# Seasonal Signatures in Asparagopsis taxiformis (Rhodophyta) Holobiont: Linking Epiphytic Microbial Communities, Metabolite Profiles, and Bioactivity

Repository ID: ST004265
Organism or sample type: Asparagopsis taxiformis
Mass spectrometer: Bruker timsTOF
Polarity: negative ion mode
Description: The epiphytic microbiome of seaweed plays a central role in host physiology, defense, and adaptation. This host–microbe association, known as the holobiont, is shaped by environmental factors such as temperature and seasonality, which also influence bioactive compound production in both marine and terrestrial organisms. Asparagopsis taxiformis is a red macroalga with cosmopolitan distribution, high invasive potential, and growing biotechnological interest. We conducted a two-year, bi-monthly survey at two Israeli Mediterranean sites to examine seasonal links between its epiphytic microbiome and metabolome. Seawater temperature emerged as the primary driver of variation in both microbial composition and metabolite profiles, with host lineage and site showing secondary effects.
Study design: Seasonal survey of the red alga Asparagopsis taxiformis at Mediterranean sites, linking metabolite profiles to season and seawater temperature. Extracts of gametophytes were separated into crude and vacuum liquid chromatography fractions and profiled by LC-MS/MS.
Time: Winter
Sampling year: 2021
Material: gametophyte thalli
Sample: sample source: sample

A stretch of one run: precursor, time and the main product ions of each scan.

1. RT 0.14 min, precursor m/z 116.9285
116.9285	100

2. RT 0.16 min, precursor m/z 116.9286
100.9280	80
116.9288	100

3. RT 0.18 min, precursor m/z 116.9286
100.9265	70
116.9273	100

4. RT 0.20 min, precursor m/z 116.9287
100.9262	34
116.9283	100

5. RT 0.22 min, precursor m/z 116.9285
100.9255	62
116.9281	100

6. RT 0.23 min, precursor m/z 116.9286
100.9239	57
116.9288	100

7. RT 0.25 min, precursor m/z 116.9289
100.9262	93
116.9291	100

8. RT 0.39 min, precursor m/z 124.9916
106.9798	81
124.9893	100

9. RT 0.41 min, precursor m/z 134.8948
134.8945	100

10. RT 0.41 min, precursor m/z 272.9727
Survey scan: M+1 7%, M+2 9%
124.9910	100

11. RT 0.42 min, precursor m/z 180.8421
180.8433	100

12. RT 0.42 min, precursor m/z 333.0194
124.9889	100

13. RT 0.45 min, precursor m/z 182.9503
124.9916	100

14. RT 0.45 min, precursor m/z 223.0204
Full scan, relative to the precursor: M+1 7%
113.9935	5
141.0166	100
142.0199	6
166.0183	5

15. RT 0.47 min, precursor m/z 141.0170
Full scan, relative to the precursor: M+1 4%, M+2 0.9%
140.8718	100

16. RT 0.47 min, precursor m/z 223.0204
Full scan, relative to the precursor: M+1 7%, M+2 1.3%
140.8681	10
141.0169	100
142.0218	7
164.0384	6
166.0167	9

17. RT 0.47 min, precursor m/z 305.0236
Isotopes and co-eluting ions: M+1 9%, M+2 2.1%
126.9047	6
141.0170	100
142.0189	5

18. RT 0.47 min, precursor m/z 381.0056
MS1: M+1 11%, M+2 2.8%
126.9051	100

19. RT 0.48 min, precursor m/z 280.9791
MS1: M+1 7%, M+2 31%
116.9725	100
118.9702	19
131.0723	13

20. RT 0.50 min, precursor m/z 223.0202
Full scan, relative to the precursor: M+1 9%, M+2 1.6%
133.9924	6
141.0165	100
142.0151	6
142.0205	8

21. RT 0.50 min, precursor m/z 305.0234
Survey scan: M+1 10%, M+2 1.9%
126.9055	8
141.0170	100
142.0225	4

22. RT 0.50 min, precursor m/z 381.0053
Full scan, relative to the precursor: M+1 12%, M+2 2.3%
126.9050	100

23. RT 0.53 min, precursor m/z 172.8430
128.8901	78
172.8417	100

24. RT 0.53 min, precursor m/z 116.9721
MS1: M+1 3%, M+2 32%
100.9254	100

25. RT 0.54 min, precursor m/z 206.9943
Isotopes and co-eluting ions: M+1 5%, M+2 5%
124.9911	100
126.9042	5

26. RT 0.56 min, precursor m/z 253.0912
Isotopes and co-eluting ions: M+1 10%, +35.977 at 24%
101.0244	100
113.0246	66
119.0349	99
125.0255	46
126.9050	51
161.0455	48
175.0588	38
179.0571	32
193.0723	39
253.0882	39

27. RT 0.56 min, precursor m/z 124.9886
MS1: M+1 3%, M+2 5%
106.9808	37
122.9752	5
124.9913	100

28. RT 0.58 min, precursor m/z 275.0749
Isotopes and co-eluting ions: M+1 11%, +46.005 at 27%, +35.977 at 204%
126.9039	100
151.0028	25
183.0281	25
208.9098	23
243.0462	31

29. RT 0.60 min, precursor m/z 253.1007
101.0234	100
113.0240	66
115.0402	40
119.0346	49
126.9026	33

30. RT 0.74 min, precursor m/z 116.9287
116.9291	100

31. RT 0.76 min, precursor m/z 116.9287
116.9296	100

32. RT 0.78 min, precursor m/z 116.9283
100.9256	38
116.9288	100

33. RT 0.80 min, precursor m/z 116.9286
100.9261	38
116.9283	100

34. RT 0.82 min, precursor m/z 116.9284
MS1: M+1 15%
100.9252	54
116.9282	100

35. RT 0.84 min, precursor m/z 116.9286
100.9265	54
116.9288	100

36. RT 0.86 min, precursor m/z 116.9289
100.9273	46
116.9287	100

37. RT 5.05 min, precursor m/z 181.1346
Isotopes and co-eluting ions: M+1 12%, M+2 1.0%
100.9734	100

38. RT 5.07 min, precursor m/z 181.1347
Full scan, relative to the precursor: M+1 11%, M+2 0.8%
181.1065	100

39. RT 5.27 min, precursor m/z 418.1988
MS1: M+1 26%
163.0847	46
190.0962	100
294.9039	56
418.1960	64

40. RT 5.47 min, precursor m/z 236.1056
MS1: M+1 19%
148.0554	100

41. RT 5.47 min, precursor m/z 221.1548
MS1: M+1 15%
220.1480	100
221.1562	52

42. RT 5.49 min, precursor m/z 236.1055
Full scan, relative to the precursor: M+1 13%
189.1295	59
191.1078	62
192.1176	92
218.8598	100

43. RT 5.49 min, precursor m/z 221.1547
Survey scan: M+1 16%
220.1472	100
221.1542	53

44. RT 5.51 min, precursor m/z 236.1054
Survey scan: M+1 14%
177.0904	100
236.1067	45

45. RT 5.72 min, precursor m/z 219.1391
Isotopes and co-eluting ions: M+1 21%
117.9803	33
219.1402	100

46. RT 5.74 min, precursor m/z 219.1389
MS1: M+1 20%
219.1385	100

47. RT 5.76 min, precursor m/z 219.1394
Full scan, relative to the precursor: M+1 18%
219.1394	100

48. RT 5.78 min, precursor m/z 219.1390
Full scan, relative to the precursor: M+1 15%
219.1385	100

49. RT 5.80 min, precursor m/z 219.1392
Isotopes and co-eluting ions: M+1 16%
219.1395	100

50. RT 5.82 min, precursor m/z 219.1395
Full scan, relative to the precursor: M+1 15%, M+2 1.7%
219.1384	100

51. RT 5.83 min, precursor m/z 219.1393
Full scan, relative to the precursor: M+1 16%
219.1404	100
